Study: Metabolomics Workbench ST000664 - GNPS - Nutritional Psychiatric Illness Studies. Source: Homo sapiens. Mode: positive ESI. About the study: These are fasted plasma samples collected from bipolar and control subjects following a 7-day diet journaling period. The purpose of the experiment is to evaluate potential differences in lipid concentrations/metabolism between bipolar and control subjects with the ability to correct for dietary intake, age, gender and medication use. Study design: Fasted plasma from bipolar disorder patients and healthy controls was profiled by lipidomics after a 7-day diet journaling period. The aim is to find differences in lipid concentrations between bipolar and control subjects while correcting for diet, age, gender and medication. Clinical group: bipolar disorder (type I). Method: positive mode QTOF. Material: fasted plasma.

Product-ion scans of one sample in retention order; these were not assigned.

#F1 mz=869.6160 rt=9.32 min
(184.072 2) | (217.017 46) | (675.585 95) | (811.594 12) | (811.645 4) | (852.759 3) | (869.612 100)

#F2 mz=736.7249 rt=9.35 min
(59.063 9) | (179.001 3) | (431.277 3) | (437.361 2) | (439.370 3) | (463.371 3) | (491.407 2) | (493.427 3) | (575.511 3) | (637.673 5) | (660.653 4) | (701.568 9) | (719.590 5) | (736.725 100)

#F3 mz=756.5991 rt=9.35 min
(100.115 1) | (184.072 1) | (337.240 18) | (355.253 4) | (397.288 4) | (397.303 1) | (416.296 1) | (425.326 1) | (641.587 2) | (696.579 28) | (697.589 2) | (756.603 100)

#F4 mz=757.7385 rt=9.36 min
(55.058 1) | (83.087 3) | (100.113 30) | (184.071 3) | (337.246 7) | (338.244 6) | (356.247 2) | (675.584 38) | (696.560 1) | (697.584 25) | (699.579 2) | (715.587 1) | (740.531 1) | (757.740 100)

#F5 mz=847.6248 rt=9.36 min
(59.062 3) | (116.968 4) | (184.072 5) | (195.036 100) | (430.374 3) | (680.614 12) | (788.550 3) | (789.599 6) | (789.677 2) | (847.618 37)

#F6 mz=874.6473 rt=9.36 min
(195.036 3) | (217.018 46) | (575.490 4) | (577.521 3) | (601.491 2) | (601.518 3) | (680.617 100) | (874.651 79)

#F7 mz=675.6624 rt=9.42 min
(360.351 17) | (640.625 100) | (675.660 8)

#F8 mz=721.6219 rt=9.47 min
(59.063 11) | (451.205 1) | (580.536 1) | (719.274 1) | (719.331 1) | (721.620 100)

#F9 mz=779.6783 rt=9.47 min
(209.009 5) | (221.045 11) | (237.044 6) | (473.316 8) | (473.345 4) | (474.328 14) | (492.333 6) | (680.697 7) | (714.589 6) | (726.545 4) | (726.615 11) | (744.618 100) | (761.632 5) | (762.634 17)

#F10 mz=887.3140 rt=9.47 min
(59.061 23) | (222.047 10) | (492.380 5) | (575.517 33) | (767.601 19) | (878.727 7) | (887.317 100)

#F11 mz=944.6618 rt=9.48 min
(267.270 3) | (341.303 22) | (359.315 40) | (389.142 3) | (427.253 7) | (471.227 8) | (483.385 19) | (553.303 15) | (569.328 100) | (597.428 5) | (625.465 7) | (909.620 7) | (927.628 16) | (944.663 30)

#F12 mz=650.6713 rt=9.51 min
(264.270 5) | (268.298 3) | (282.281 3) | (282.317 17) | (286.311 2) | (296.335 4) | (300.328 3) | (368.389 8) | (382.400 3) | (614.623 2) | (632.600 1) | (632.637 12) | (632.664 22) | (650.678 100)

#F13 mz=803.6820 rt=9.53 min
(59.063 7) | (184.077 7) | (185.078 3) | (413.266 2) | (499.678 3) | (500.689 3) | (501.667 2) | (522.523 5) | (523.537 3) | (548.480 2) | (785.748 5) | (785.770 3) | (786.729 4) | (803.681 100)

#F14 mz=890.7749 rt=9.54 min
(575.502 12) | (576.501 3) | (577.518 9) | (591.496 48) | (593.509 8) | (595.469 5) | (597.475 2) | (603.532 20) | (616.496 2) | (617.510 23) | (832.572 3) | (873.714 4) | (873.755 6) | (890.769 100)

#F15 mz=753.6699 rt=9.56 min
(59.063 12) | (482.419 1) | (570.524 1) | (612.548 2) | (680.629 1) | (693.538 1) | (694.535 1) | (695.420 1) | (718.708 1) | (753.665 100)

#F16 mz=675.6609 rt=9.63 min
(360.351 19) | (640.623 100) | (658.641 3) | (675.652 10)

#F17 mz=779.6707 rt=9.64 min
(59.063 6) | (221.050 13) | (222.046 7) | (379.292 10) | (462.295 6) | (473.329 8) | (474.328 25) | (492.345 8) | (719.580 31) | (726.604 9) | (744.621 100) | (761.647 5) | (761.732 6) | (762.630 20)

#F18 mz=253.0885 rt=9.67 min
(59.064 45) | (88.938 3) | (114.952 3) | (116.969 71) | (134.979 6) | (152.989 3) | (195.037 100) | (253.091 9)

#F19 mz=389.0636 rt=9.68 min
(116.968 27) | (134.979 4) | (195.036 100) | (371.052 23) | (389.063 8)

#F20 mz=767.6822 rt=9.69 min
(59.062 12) | (184.071 7) | (185.080 1) | (467.395 7) | (495.429 4) | (496.432 4) | (509.455 2) | (552.499 8) | (577.514 1) | (579.541 4) | (580.528 18) | (708.510 3) | (749.333 5) | (767.684 100)

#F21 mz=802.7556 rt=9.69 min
(184.072 13) | (264.268 16) | (502.497 15) | (504.517 5) | (505.421 9) | (520.509 9) | (522.524 18) | (540.537 6) | (546.523 3) | (573.488 4) | (575.492 6) | (601.513 16) | (784.746 100) | (802.759 77)

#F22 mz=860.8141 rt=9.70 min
(547.468 3) | (549.485 100) | (573.484 6) | (575.499 30) | (577.520 2) | (587.463 4) | (601.515 5) | (843.699 19)

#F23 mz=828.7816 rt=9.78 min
(184.074 5) | (264.269 8) | (530.537 6) | (533.458 6) | (546.522 8) | (548.533 7) | (573.466 6) | (573.494 7) | (575.501 6) | (599.502 15) | (601.509 9) | (810.765 67) | (811.676 12) | (828.778 100)

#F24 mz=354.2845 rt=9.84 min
(59.052 13) | (87.046 6) | (103.077 69) | (119.073 7) | (160.113 5) | (163.136 4) | (175.134 46) | (195.040 6) | (233.988 7) | (294.011 10) | (319.251 4) | (337.273 9) | (337.316 4) | (354.289 100)

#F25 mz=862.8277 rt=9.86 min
(59.063 4) | (549.491 3) | (550.489 3) | (551.505 3) | (552.505 3) | (553.511 2) | (575.500 100) | (577.511 7) | (589.472 4) | (601.513 3) | (603.531 26) | (845.715 6) | (862.816 99)

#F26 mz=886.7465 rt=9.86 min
(575.500 100) | (577.516 37) | (599.500 3) | (601.514 2) | (603.530 2) | (613.479 5) | (869.715 27) | (886.743 80)

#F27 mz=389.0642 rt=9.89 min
(116.969 29) | (134.979 4) | (152.991 2) | (195.037 100) | (371.054 19) | (389.063 6)

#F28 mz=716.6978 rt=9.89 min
(59.063 14) | (369.341 6) | (385.007 1) | (511.383 2) | (609.264 1) | (699.576 6) | (716.695 100)

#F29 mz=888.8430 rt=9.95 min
(339.287 4) | (571.462 2) | (573.484 4) | (575.500 70) | (576.503 2) | (577.514 67) | (589.478 8) | (591.497 3) | (601.515 100) | (603.530 41) | (615.494 4) | (871.730 25)

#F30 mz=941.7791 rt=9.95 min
(59.062 3) | (575.505 5) | (577.516 4) | (601.511 9) | (603.529 5) | (604.534 4) | (626.522 3) | (627.523 6) | (628.535 3) | (630.538 4) | (823.649 3) | (906.814 5) | (924.849 5) | (941.783 100)

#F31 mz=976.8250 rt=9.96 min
(100.113 6) | (184.076 1) | (696.479 1) | (782.556 5) | (782.586 7) | (782.613 2) | (891.671 1) | (894.689 3) | (894.724 3) | (894.750 1) | (916.635 2) | (976.824 100)

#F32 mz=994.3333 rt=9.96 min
(147.068 7) | (207.036 17) | (217.021 16) | (221.085 88) | (281.042 27) | (295.102 100) | (369.119 91) | (411.038 15) | (517.136 12) | (673.514 14) | (673.539 28) | (824.669 23) | (849.677 26) | (977.335 11)

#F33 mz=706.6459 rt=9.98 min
(135.116 15) | (173.131 16) | (184.073 22) | (191.181 14) | (203.179 17) | (259.240 14) | (271.249 15) | (285.260 15) | (297.258 15) | (298.268 19) | (409.378 100) | (591.565 29) | (665.584 15) | (706.637 57)

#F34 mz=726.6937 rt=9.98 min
(341.304 15) | (425.397 18) | (691.655 100) | (726.690 17)

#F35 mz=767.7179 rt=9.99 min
(59.063 51) | (184.068 32) | (466.385 18) | (468.394 18) | (493.414 68) | (494.428 100) | (496.448 60) | (521.441 29) | (522.460 67) | (524.480 26) | (550.491 20) | (551.503 54) | (552.509 92) | (552.536 20)

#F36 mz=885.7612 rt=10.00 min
(59.064 17) | (849.686 1) | (882.851 1) | (882.920 1) | (885.751 100)

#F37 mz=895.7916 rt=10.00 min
(573.484 56) | (574.488 100) | (575.498 41) | (576.503 64) | (596.472 10) | (597.482 32) | (598.487 62) | (599.497 19) | (600.502 42) | (621.481 10) | (622.487 24) | (623.499 10) | (624.503 30) | (878.724 85)

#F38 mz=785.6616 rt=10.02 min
(184.075 16) | (185.077 2) | (507.446 1) | (509.463 1) | (725.544 1) | (768.459 2) | (783.094 4) | (785.651 100)

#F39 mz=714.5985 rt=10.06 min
(135.115 3) | (147.120 3) | (159.114 2) | (161.132 3) | (175.149 2) | (179.180 2) | (215.177 2) | (255.208 3) | (257.227 3) | (367.332 26) | (369.351 100) | (385.348 20) | (679.648 2) | (714.599 43)

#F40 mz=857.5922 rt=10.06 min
(195.036 100) | (535.474 18) | (536.475 18) | (549.487 9) | (560.473 13) | (561.482 12) | (562.492 11) | (576.506 12) | (600.506 13) | (602.522 47) | (762.489 10) | (839.797 35) | (840.712 13) | (857.598 84)

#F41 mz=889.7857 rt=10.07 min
(575.497 3) | (576.507 5) | (577.515 50) | (578.519 100) | (580.537 2) | (616.500 4) | (872.732 27)

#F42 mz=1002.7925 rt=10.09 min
(100.114 12) | (122.083 7) | (287.172 13) | (484.394 7) | (625.450 12) | (625.471 11) | (626.466 69) | (627.471 100) | (635.444 11) | (635.476 8) | (638.473 14) | (808.586 10) | (917.704 8) | (920.730 25)

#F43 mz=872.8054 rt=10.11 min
(261.221 7) | (572.473 7) | (573.483 31) | (574.488 71) | (575.493 100) | (576.503 80) | (577.506 86) | (597.485 17) | (598.487 61) | (599.492 83) | (600.503 19) | (601.507 26) | (837.715 15) | (855.729 98)

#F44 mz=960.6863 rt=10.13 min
(369.352 2) | (875.702 100) | (878.712 3) | (901.677 3) | (902.725 13) | (916.697 2) | (925.782 4) | (943.815 2) | (960.681 76)

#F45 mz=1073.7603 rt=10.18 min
(116.968 5) | (195.036 99) | (901.725 7) | (1073.761 100)

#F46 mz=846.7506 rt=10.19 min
(237.222 5) | (263.237 11) | (311.258 4) | (313.274 5) | (547.468 62) | (549.483 100) | (573.482 97) | (575.497 88) | (577.513 5) | (601.514 66) | (811.711 8) | (829.721 42) | (844.030 8) | (846.745 62)

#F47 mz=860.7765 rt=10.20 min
(560.473 23) | (561.481 55) | (562.485 91) | (563.493 100) | (564.505 24) | (565.507 24) | (577.515 21) | (587.497 28) | (600.504 48) | (601.507 80) | (602.517 24) | (603.519 35) | (842.810 35) | (843.728 76)

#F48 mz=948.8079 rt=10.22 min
(313.252 7) | (337.274 5) | (339.288 7) | (599.500 43) | (601.512 55) | (602.517 10) | (603.524 9) | (625.512 12) | (626.518 26) | (627.518 34) | (648.502 5) | (649.513 53) | (651.529 100) | (931.765 79)

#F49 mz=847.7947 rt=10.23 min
(547.470 27) | (548.473 48) | (549.485 71) | (550.487 98) | (552.506 12) | (573.485 65) | (574.488 100) | (575.500 52) | (576.503 83) | (578.520 7) | (601.517 21) | (602.520 49) | (812.715 7) | (830.726 34)

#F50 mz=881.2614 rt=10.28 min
(543.475 7) | (575.494 16) | (576.797 19) | (577.800 13) | (578.813 17) | (597.483 9) | (599.500 36) | (601.506 7) | (608.851 14) | (611.886 9) | (621.482 12) | (863.764 10) | (877.720 100) | (881.263 90)

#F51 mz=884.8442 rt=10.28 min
(264.270 13) | (563.499 100) | (575.496 13) | (580.825 12) | (585.489 17) | (586.594 13) | (587.500 19) | (589.514 11) | (597.484 9) | (599.500 20) | (611.496 22) | (625.518 19) | (866.823 92) | (867.738 39)

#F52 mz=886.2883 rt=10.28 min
(563.502 4) | (564.505 4) | (580.823 5) | (581.833 64) | (582.831 4) | (589.516 2) | (612.880 3) | (613.889 28) | (614.901 3) | (867.825 6) | (868.750 2) | (868.826 3) | (869.735 3) | (886.289 100)

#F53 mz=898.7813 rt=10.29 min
(261.222 4) | (263.238 9) | (265.254 4) | (337.274 6) | (339.290 7) | (575.501 7) | (599.498 86) | (601.513 100) | (603.528 29) | (625.514 8) | (863.742 12) | (881.751 86) | (895.888 7) | (898.776 76)

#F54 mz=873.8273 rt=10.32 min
(263.238 9) | (573.485 27) | (574.488 47) | (575.498 82) | (576.501 100) | (577.515 32) | (578.518 49) | (599.499 71) | (600.502 99) | (601.517 11) | (602.517 24) | (838.732 15) | (856.740 94) | (870.960 8)

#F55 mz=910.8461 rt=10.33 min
(287.237 8) | (563.500 11) | (577.514 6) | (589.515 100) | (591.531 8) | (611.498 16) | (612.603 11) | (613.516 23) | (623.503 22) | (625.515 12) | (630.615 11) | (637.513 9) | (892.843 58) | (893.749 38)

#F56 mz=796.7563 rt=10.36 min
(495.439 3) | (523.470 100) | (537.485 4) | (551.501 50)

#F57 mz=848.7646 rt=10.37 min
(237.222 4) | (239.237 3) | (265.253 5) | (313.274 3) | (547.723 3) | (549.483 100) | (551.502 26) | (573.656 3) | (575.498 94) | (577.513 77) | (603.531 44) | (831.738 15) | (846.039 5) | (848.761 55)

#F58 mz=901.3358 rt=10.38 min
(577.513 38) | (578.519 89) | (579.523 100) | (580.524 28) | (596.853 72) | (597.861 38) | (600.504 36) | (601.507 58) | (602.516 42) | (603.524 39) | (612.882 36) | (626.518 28) | (627.524 39) | (883.759 42)

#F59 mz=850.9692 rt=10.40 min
(549.485 18) | (550.488 49) | (551.494 63) | (552.503 58) | (553.507 58) | (575.501 37) | (576.503 92) | (577.506 100) | (578.519 33) | (579.522 37) | (604.535 7) | (605.539 10) | (833.744 9) | (848.035 4)

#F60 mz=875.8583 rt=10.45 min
(263.237 10) | (265.252 5) | (313.273 5) | (575.497 70) | (576.500 100) | (577.511 69) | (578.515 91) | (601.512 77) | (602.516 99) | (603.534 7) | (604.529 15) | (840.744 9) | (858.753 50) | (872.971 9)

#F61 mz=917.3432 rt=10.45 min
(610.891 3) | (611.876 21) | (612.880 100) | (613.887 76) | (614.892 13) | (914.392 2) | (917.337 81)

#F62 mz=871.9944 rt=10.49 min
(250.251 9) | (551.493 13) | (572.573 35) | (573.482 13) | (574.497 8) | (574.587 25) | (575.501 100) | (577.513 9) | (598.484 8) | (599.500 65) | (601.512 11) | (813.670 9) | (855.728 12) | (855.752 9)

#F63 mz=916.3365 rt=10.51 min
(59.064 4) | (610.868 14) | (611.874 94) | (612.880 88) | (613.887 47) | (614.890 6) | (913.386 2) | (916.328 100)

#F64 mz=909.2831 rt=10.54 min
(604.829 14) | (605.838 19) | (606.842 16) | (607.852 17) | (608.859 13) | (609.860 10) | (610.865 6) | (610.892 2) | (611.864 3) | (611.889 2) | (612.887 4) | (905.754 19) | (906.405 2) | (909.288 100)

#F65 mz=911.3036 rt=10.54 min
(605.842 1) | (606.843 19) | (607.852 24) | (608.855 19) | (609.865 17) | (610.870 12) | (611.877 8) | (612.881 4) | (613.893 2) | (908.389 1) | (911.303 100)

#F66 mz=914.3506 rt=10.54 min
(592.536 2) | (608.857 10) | (609.864 90) | (610.870 100) | (611.877 80) | (612.882 44) | (613.886 20) | (614.890 3) | (895.861 3) | (911.385 2)

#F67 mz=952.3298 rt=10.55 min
(603.526 60) | (604.533 100) | (605.540 59) | (606.555 38) | (630.548 32) | (650.524 16) | (651.529 27) | (652.532 41) | (653.544 60) | (758.564 22) | (922.299 25) | (935.783 32) | (935.828 18) | (952.327 88)

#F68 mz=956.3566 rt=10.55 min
(59.064 6) | (100.113 2) | (601.523 1) | (602.519 1) | (654.564 1) | (762.562 1) | (762.629 1) | (953.275 1) | (956.352 100)

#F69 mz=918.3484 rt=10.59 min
(59.064 5) | (612.880 9) | (613.887 88) | (614.889 9) | (918.344 100)

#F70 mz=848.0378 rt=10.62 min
(547.469 10) | (549.488 57) | (550.485 16) | (551.497 100) | (573.463 5) | (573.495 7) | (574.472 6) | (574.490 12) | (575.502 88) | (576.503 13) | (577.512 18) | (830.738 10) | (830.827 10) | (830.856 6)

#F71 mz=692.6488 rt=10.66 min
(147.117 2) | (161.132 3) | (369.350 45) | (370.354 100) | (371.358 67) | (675.592 3)

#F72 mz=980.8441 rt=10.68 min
(104.072 1) | (122.082 30) | (603.521 1) | (604.558 1) | (630.524 1) | (661.616 1) | (678.543 1) | (681.576 3) | (786.590 11) | (897.697 1) | (898.711 2) | (963.809 2) | (963.827 1) | (980.841 100)

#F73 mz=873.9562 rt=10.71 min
(287.271 9) | (369.352 44) | (574.589 30) | (575.481 14) | (575.502 14) | (576.504 100) | (577.507 14) | (578.515 17) | (599.501 47) | (600.497 79) | (601.520 15) | (602.512 10) | (856.711 12) | (856.740 36)

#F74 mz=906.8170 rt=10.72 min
(577.503 2) | (602.524 1) | (603.525 3) | (604.526 8) | (605.536 14) | (606.542 17) | (607.545 11) | (608.555 4) | (609.548 1) | (609.567 2) | (632.566 1) | (633.573 1) | (889.798 3) | (906.822 100)

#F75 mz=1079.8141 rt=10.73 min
(116.969 5) | (184.073 2) | (195.036 95) | (1079.808 100)

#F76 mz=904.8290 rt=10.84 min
(265.253 4) | (577.516 35) | (603.530 75) | (605.544 100) | (607.557 3) | (631.562 38) | (887.800 10) | (901.913 4) | (904.823 77)

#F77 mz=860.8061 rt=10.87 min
(551.499 7) | (561.519 58) | (563.537 100) | (565.543 6) | (575.496 17) | (577.513 5) | (578.513 3) | (579.532 14) | (587.536 88) | (589.550 17) | (601.515 13) | (603.523 6) | (800.582 2) | (843.776 31)

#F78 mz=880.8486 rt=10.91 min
(551.498 7) | (577.515 22) | (578.520 70) | (579.524 96) | (580.535 70) | (581.538 75) | (605.545 20) | (606.549 77) | (607.554 100) | (863.800 4) | (877.995 3)

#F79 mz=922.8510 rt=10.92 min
(59.064 25) | (577.510 26) | (579.525 13) | (601.516 12) | (603.534 15) | (605.530 9) | (605.556 9) | (607.563 16) | (640.593 7) | (649.518 23) | (837.666 8) | (905.765 27) | (909.771 100) | (909.804 31)

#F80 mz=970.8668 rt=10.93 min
(577.525 1) | (599.501 4) | (600.515 1) | (601.516 13) | (603.518 1) | (603.544 1) | (649.506 1) | (671.593 16) | (673.607 18) | (697.581 1) | (863.552 1) | (935.827 1) | (953.839 7) | (970.865 100)

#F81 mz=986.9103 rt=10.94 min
(59.067 1) | (100.113 5) | (601.506 1) | (647.488 1) | (647.501 1) | (792.553 1) | (969.802 2) | (986.901 100)

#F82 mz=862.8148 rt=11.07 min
(561.519 6) | (563.534 92) | (565.553 30) | (575.500 9) | (577.516 17) | (589.551 100) | (591.571 11) | (603.535 7) | (845.792 19) | (862.813 90)

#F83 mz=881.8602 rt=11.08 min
(579.531 55) | (580.535 100) | (607.562 27) | (608.566 60)

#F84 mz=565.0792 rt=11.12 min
(116.970 3) | (195.036 27) | (268.949 3) | (310.997 5) | (329.006 13) | (353.043 3) | (371.053 100) | (565.080 10)

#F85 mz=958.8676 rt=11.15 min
(573.492 1) | (575.499 5) | (577.516 1) | (601.513 11) | (603.530 8) | (629.548 1) | (631.562 2) | (657.576 3) | (659.591 23) | (661.605 16) | (685.606 8) | (687.624 1) | (941.847 3) | (958.872 100)

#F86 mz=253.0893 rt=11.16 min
(59.064 40) | (114.954 2) | (116.969 65) | (134.979 6) | (152.989 2) | (195.036 100) | (253.089 12)

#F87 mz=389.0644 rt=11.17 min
(116.969 24) | (134.979 4) | (195.036 100) | (371.052 20) | (389.066 7)

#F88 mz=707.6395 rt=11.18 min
(59.063 51) | (59.090 3) | (649.602 3) | (707.647 100)

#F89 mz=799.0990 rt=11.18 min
(217.018 51) | (393.035 4) | (411.044 100) | (587.056 4) | (605.073 44) | (781.095 3) | (799.098 22)

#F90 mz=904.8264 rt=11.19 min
(265.257 1) | (551.480 1) | (577.511 3) | (603.531 28) | (604.535 4) | (605.545 45) | (607.560 3) | (631.557 6) | (887.799 1) | (901.917 1) | (904.823 100)

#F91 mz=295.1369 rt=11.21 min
(116.969 53) | (134.979 6) | (152.989 2) | (195.036 94) | (237.083 100) | (295.135 5)
